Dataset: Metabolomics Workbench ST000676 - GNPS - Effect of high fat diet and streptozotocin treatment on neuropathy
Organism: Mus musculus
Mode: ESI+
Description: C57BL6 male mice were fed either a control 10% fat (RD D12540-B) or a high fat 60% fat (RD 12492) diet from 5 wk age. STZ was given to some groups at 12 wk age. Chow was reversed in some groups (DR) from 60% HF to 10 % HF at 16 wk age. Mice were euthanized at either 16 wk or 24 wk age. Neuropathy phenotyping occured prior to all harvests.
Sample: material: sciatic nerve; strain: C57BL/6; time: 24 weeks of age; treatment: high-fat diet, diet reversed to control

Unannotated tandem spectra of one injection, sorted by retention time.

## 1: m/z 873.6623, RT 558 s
| m/z | rel. int. |
|---|---|
| 124.9993 | 62 |
| 184.0724 | 999 |
| 185.0748 | 364 |
| 609.4650 | 47 |
| 688.6236 | 44 |
| 870.9238 | 274 |

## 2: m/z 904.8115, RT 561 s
| m/z | rel. int. |
|---|---|
| 184.0741 | 39 |
| 575.5020 | 121 |
| 577.5135 | 26 |
| 587.5026 | 272 |
| 589.5201 | 62 |
| 601.5160 | 77 |
| 603.5334 | 134 |
| 605.4798 | 91 |
| 605.5489 | 33 |
| 607.4947 | 33 |
| 613.5209 | 66 |
| 615.5374 | 33 |
| 631.4905 | 80 |
| 633.5134 | 22 |
| 846.6891 | 635 |
| 851.7437 | 37 |
| 869.7562 | 999 |
| 887.7687 | 40 |

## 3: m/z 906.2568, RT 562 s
| m/z | rel. int. |
|---|---|
| 221.0829 | 20 |
| 281.0491 | 32 |
| 341.0220 | 31 |
| 355.0695 | 86 |
| 415.0285 | 23 |
| 429.0904 | 121 |
| 576.4937 | 22 |
| 587.5044 | 21 |
| 588.5065 | 59 |
| 589.5140 | 14 |
| 590.4568 | 14 |
| 602.5326 | 11 |
| 603.5388 | 17 |
| 604.5419 | 32 |
| 606.4739 | 12 |
| 847.7050 | 50 |
| 848.7239 | 12 |
| 852.7493 | 16 |
| 870.7561 | 161 |
| 871.7694 | 36 |
| 872.6987 | 11 |
| 888.7570 | 18 |
| 889.2290 | 17 |
| 894.6609 | 16 |
| 894.6996 | 40 |
| 895.6694 | 12 |
| 895.7056 | 20 |
| 906.2538 | 999 |

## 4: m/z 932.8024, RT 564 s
| m/z | rel. int. |
|---|---|
| 184.0722 | 54 |
| 873.7145 | 126 |
| 874.7159 | 999 |
| 897.7787 | 37 |
| 932.7892 | 600 |

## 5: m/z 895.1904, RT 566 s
| m/z | rel. int. |
|---|---|
| 146.9814 | 96 |
| 575.5028 | 60 |
| 576.5056 | 162 |
| 577.5093 | 204 |
| 578.5209 | 43 |
| 579.5198 | 63 |
| 602.5208 | 71 |
| 603.5283 | 115 |
| 604.5334 | 101 |
| 605.5375 | 116 |
| 689.6371 | 266 |
| 690.6458 | 48 |
| 711.6235 | 790 |
| 712.6321 | 159 |
| 835.6181 | 999 |
| 836.6172 | 240 |
| 859.7662 | 273 |
| 877.7747 | 75 |
| 891.8363 | 40 |
| 895.1885 | 483 |

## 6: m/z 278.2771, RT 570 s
| m/z | rel. int. |
|---|---|
| 98.9759 | 94 |
| 121.0299 | 61 |
| 149.0233 | 999 |
| 158.0124 | 166 |
| 205.0835 | 200 |
| 218.0654 | 25 |
| 243.1304 | 23 |

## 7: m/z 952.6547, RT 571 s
| m/z | rel. int. |
|---|---|
| 184.0720 | 35 |
| 185.0742 | 8 |
| 711.6269 | 19 |
| 835.6271 | 46 |
| 845.5519 | 16 |
| 867.6675 | 13 |
| 892.7310 | 8 |
| 894.6943 | 317 |
| 897.7609 | 9 |
| 902.6559 | 7 |
| 935.6585 | 10 |
| 949.5927 | 10 |
| 949.7054 | 7 |
| 949.7559 | 7 |
| 952.6498 | 999 |

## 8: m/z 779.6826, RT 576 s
| m/z | rel. int. |
|---|---|
| 59.0625 | 12 |
| 193.0186 | 8 |
| 221.0470 | 30 |
| 222.0529 | 11 |
| 462.2891 | 14 |
| 474.3253 | 28 |
| 480.3982 | 10 |
| 480.4264 | 10 |
| 490.3236 | 19 |
| 492.3314 | 15 |
| 492.3668 | 12 |
| 506.4384 | 8 |
| 507.4412 | 20 |
| 508.4413 | 17 |
| 519.4182 | 8 |
| 573.4988 | 9 |
| 576.5025 | 15 |
| 590.5251 | 11 |
| 604.5547 | 12 |
| 606.5613 | 14 |
| 714.5647 | 10 |
| 726.6169 | 22 |
| 744.6166 | 259 |
| 761.6404 | 17 |
| 761.7300 | 8 |
| 762.6379 | 55 |
| 769.6398 | 19 |
| 779.6732 | 999 |

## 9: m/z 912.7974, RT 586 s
| m/z | rel. int. |
|---|---|
| 88.1128 | 127 |
| 184.0710 | 14 |
| 551.5087 | 6 |
| 599.4965 | 15 |
| 601.5130 | 129 |
| 615.5040 | 5 |
| 771.7177 | 10 |
| 853.5838 | 5 |
| 895.7311 | 48 |
| 909.8939 | 7 |
| 912.7889 | 999 |

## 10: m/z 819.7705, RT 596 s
| m/z | rel. int. |
|---|---|
| 237.2209 | 33 |
| 263.2368 | 74 |
| 264.2405 | 40 |
| 311.2589 | 26 |
| 519.4400 | 441 |
| 520.4434 | 609 |
| 521.4553 | 665 |
| 522.4574 | 850 |
| 523.4665 | 33 |
| 524.4760 | 53 |
| 545.4556 | 254 |
| 546.4591 | 451 |
| 547.4705 | 732 |
| 548.4734 | 999 |
| 549.4852 | 80 |
| 550.4918 | 150 |
| 573.4869 | 512 |
| 574.4897 | 859 |
| 575.5024 | 268 |
| 576.5052 | 539 |
| 578.5193 | 45 |
| 601.5184 | 274 |
| 602.5218 | 649 |
| 603.5341 | 37 |
| 604.5376 | 106 |
| 784.6865 | 80 |
| 802.6992 | 438 |
| 817.1136 | 71 |

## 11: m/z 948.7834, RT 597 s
| m/z | rel. int. |
|---|---|
| 339.2874 | 9 |
| 465.3962 | 14 |
| 491.3739 | 25 |
| 493.3872 | 101 |
| 503.4102 | 51 |
| 504.4182 | 10 |
| 505.4237 | 21 |
| 507.3587 | 12 |
| 509.3834 | 17 |
| 533.4239 | 10 |
| 600.5026 | 13 |
| 601.5167 | 60 |
| 602.5219 | 14 |
| 603.5334 | 123 |
| 631.5631 | 16 |
| 650.5134 | 15 |
| 651.5267 | 15 |
| 679.5663 | 13 |
| 761.6644 | 9 |
| 763.6645 | 31 |
| 785.6581 | 19 |
| 791.6639 | 16 |
| 792.6676 | 30 |
| 802.6849 | 11 |
| 803.7017 | 55 |
| 913.8206 | 10 |
| 931.7825 | 14 |
| 948.7836 | 999 |

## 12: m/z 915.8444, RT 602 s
| m/z | rel. int. |
|---|---|
| 88.1132 | 818 |
| 89.1166 | 77 |
| 184.0731 | 156 |
| 601.5123 | 57 |
| 602.5238 | 127 |
| 603.5305 | 417 |
| 604.5326 | 999 |
| 615.4807 | 51 |
| 616.4952 | 74 |
| 635.4071 | 40 |
| 661.4295 | 38 |
| 798.6791 | 58 |
| 855.7492 | 43 |
| 898.7536 | 460 |
| 912.8853 | 42 |
